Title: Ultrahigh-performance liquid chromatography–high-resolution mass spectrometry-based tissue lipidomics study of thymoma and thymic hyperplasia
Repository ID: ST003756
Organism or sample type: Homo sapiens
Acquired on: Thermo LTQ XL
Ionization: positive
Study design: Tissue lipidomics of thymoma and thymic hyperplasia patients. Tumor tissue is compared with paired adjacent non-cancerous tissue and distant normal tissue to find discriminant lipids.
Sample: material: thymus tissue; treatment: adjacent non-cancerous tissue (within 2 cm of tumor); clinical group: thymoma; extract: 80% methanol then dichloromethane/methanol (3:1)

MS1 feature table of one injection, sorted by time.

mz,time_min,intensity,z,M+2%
100.537,16.97,1.8e4,-,-
875.578,16.97,1.3e4,3,-
198.683,16.97,1.2e4,-,-
196.802,16.98,4.2e4,-,-
273.493,16.98,3.2e4,-,-
874.578,16.98,2.4e4,3,-
198.688,16.98,2.3e4,-,-
794.746,16.98,2.0e4,-,-
225.203,16.98,1.9e4,-,-
875.647,16.98,1.7e4,-,-
874.487,16.98,1.6e4,2,-
965.796,16.98,1.5e4,-,-
875.620,16.98,1.5e4,3,-
218.824,16.98,1.5e4,-,-
958.875,16.98,1.5e4,-,-
618.110,16.98,1.3e4,-,-
212.195,16.98,1.2e4,-,-
225.706,16.98,1.2e4,-,-
225.453,16.98,1.1e4,-,-
840.744,16.98,1.1e4,-,-
869.698,16.98,1.1e4,-,-
196.723,16.98,1.0e4,-,-
221.915,16.98,9.5e3,-,-
875.396,16.98,8.5e3,-,-
315.363,16.98,8.0e3,-,-
190.777,16.98,7.5e3,-,-
832.240,16.98,7.4e3,-,-
222.043,16.98,5.9e3,-,-
984.894,16.98,5.4e3,-,-
875.872,17.00,6.4e4,1,-
880.740,17.00,5.2e4,1,-
218.699,17.00,4.5e4,2,-
895.712,17.00,4.4e4,1,16
904.842,17.00,4.1e4,-,-
283.741,17.00,3.6e4,-,-
902.852,17.00,3.4e4,1,-
218.950,17.00,2.4e4,-,-
874.534,17.00,2.3e4,2,-
198.694,17.00,1.8e4,-,-
915.807,17.00,1.7e4,-,-
959.880,17.00,1.7e4,-,-
874.548,17.00,1.7e4,3,-
901.705,17.00,1.6e4,1,-
198.686,17.00,1.5e4,-,-
875.948,17.00,1.4e4,-,-
875.170,17.00,1.2e4,-,-
875.098,17.00,1.2e4,-,-
918.808,17.00,1.0e4,-,-
874.471,17.00,9.5e3,2,-
849.840,17.00,8.7e3,-,-
196.883,17.00,8.4e3,-,-
857.765,17.00,7.7e3,-,-
577.484,17.00,4.6e3,-,-
853.723,17.01,3.0e4,-,-
904.798,17.01,2.0e4,-,-
198.691,17.01,2.0e4,-,-
874.416,17.01,1.2e4,-,-
198.677,17.01,7.3e3,-,-
575.461,17.01,6.8e3,-,-
304.299,17.01,5.7e3,-,-
905.752,17.03,3.6e4,1,-
906.826,17.03,1.8e4,-,-
884.768,17.03,9.1e3,-,-
1142.289,17.03,8.5e3,-,-
524.660,17.03,6.0e3,-,-
856.774,17.04,1.4e4,1,75
1115.025,17.04,8.1e3,-,-
378.999,17.04,5.7e3,-,-
1089.011,17.04,5.5e3,-,-
878.806,17.06,7.0e4,-,-
850.804,17.06,1.9e4,-,-
854.727,17.06,1.4e4,-,-
430.406,17.06,9.6e3,-,-
795.724,17.06,7.5e3,-,-
121.119,17.06,6.3e3,-,-
228.195,17.06,5.6e3,-,-
941.832,17.06,5.1e3,-,-
318.942,17.07,5.4e3,-,-
828.708,17.07,4.5e3,-,-
312.016,17.07,4.5e3,-,-
102.981,17.09,5.0e4,-,-
103.092,17.09,3.2e4,-,-
116.070,17.09,3.0e4,-,-
978.845,17.09,1.7e4,1,-
931.768,17.09,8.0e3,1,-
143.154,17.09,5.8e3,-,-
957.850,17.09,5.5e3,-,-
119.089,17.09,5.4e3,-,-
113.070,17.09,4.5e3,-,-
980.861,17.10,4.1e4,1,22
870.753,17.10,6.5e3,1,-
223.075,17.10,3.5e3,-,-
544.455,17.10,3.2e3,-,-
914.814,17.12,5.5e4,1,-
942.844,17.12,1.5e4,1,-
893.751,17.12,6.0e3,1,-
101.871,17.12,3.4e3,-,-
294.981,17.12,3.4e3,-,-
867.739,17.14,1.2e4,1,-
139.122,17.14,5.2e3,-,-
416.372,17.14,3.7e3,-,-
112.075,17.14,3.4e3,-,-
436.341,17.15,4.8e4,1,-
102.128,17.15,7.5e3,-,-
102.130,17.15,6.5e3,-,-
841.724,17.15,6.1e3,-,-
893.823,17.15,4.2e3,-,-
709.512,17.15,4.2e3,-,-
307.055,17.15,4.1e3,-,-
359.370,17.15,3.6e3,-,-
158.117,17.15,3.5e3,-,-
1006.874,17.15,3.4e3,-,-
324.216,17.17,6.4e4,1,-
829.723,17.17,1.5e4,1,-
115.122,17.17,8.1e3,-,-
138.054,17.17,7.8e3,-,-
908.799,17.17,5.3e3,-,-
845.698,17.17,4.6e3,-,-
158.964,17.17,4.5e3,-,-
457.434,17.17,3.2e3,-,-
338.341,17.17,3.2e3,-,-
187.126,17.19,5.3e3,-,-
228.989,17.19,4.5e3,-,-
824.796,17.20,1.4e4,-,-
516.423,17.20,5.7e3,-,-
882.786,17.20,5.1e3,1,-
100.761,17.23,1.7e4,-,-
940.829,17.23,4.6e3,-,-
877.854,17.25,5.7e4,-,-
903.853,17.25,5.0e4,1,30
103.205,17.25,4.1e4,-,-
850.821,17.25,3.1e4,1,-
850.759,17.25,3.0e4,-,-
933.853,17.25,2.7e4,-,-
196.804,17.25,2.7e4,-,-
905.803,17.25,1.6e4,1,-
103.316,17.25,1.6e4,-,-
877.971,17.25,9.2e3,-,-
877.612,17.25,9.2e3,3,-
225.957,17.25,8.5e3,-,-
219.328,17.25,7.8e3,-,-
930.885,17.25,7.3e3,-,-
903.880,17.25,6.8e3,-,-
103.540,17.26,3.9e4,-,-
196.806,17.26,3.2e4,-,-
219.203,17.26,2.9e4,2,-
198.687,17.26,1.7e4,-,-
876.582,17.26,1.7e4,3,-
219.454,17.26,1.6e4,-,-
198.689,17.26,1.6e4,-,-
225.707,17.26,1.6e4,-,-
881.824,17.26,1.6e4,-,-
876.553,17.26,1.1e4,2,-
854.794,17.26,1.0e4,-,-
603.471,17.26,9.8e3,-,-
577.442,17.26,9.1e3,-,-
226.209,17.26,8.9e3,-,-
877.174,17.26,8.9e3,2,-
878.019,17.26,8.6e3,-,-
222.419,17.26,8.2e3,-,-
877.542,17.26,7.7e3,-,-
212.699,17.26,6.9e3,-,-
953.835,17.26,6.6e3,-,-
196.886,17.26,6.6e3,-,-
1142.281,17.26,6.5e3,-,-
198.671,17.26,5.6e3,-,-
910.816,17.26,4.7e3,-,-
907.767,17.28,4.5e4,1,18
196.809,17.28,3.1e4,-,-
897.727,17.28,2.7e4,1,28
283.741,17.28,2.7e4,-,-
879.837,17.28,2.4e4,-,-
923.742,17.28,1.8e4,1,-
877.924,17.28,1.7e4,-,-
877.662,17.28,1.1e4,-,-
877.087,17.28,1.1e4,-,-
904.920,17.28,1.0e4,1,-
603.501,17.28,9.1e3,-,-
198.681,17.28,7.9e3,-,-
928.800,17.28,5.5e3,-,-
190.768,17.28,4.8e3,-,-
832.239,17.28,4.7e3,-,-
858.789,17.29,2.6e4,1,-
273.493,17.29,1.5e4,-,-
198.684,17.29,1.4e4,-,-
876.610,17.29,1.2e4,3,-
877.043,17.29,8.6e3,2,-
946.841,17.29,7.0e3,-,-
522.595,17.29,6.9e3,-,-
603.490,17.29,5.4e3,-,-
154.521,17.29,4.6e3,-,-
859.760,17.29,4.6e3,-,-
502.290,17.31,1.7e4,-,-
758.735,17.31,9.5e3,-,-
920.824,17.31,7.8e3,-,-
577.483,17.31,7.1e3,-,-
930.813,17.31,6.7e3,-,-
855.739,17.32,2.2e4,1,-
832.773,17.32,1.1e4,1,-
724.524,17.32,8.7e3,-,-
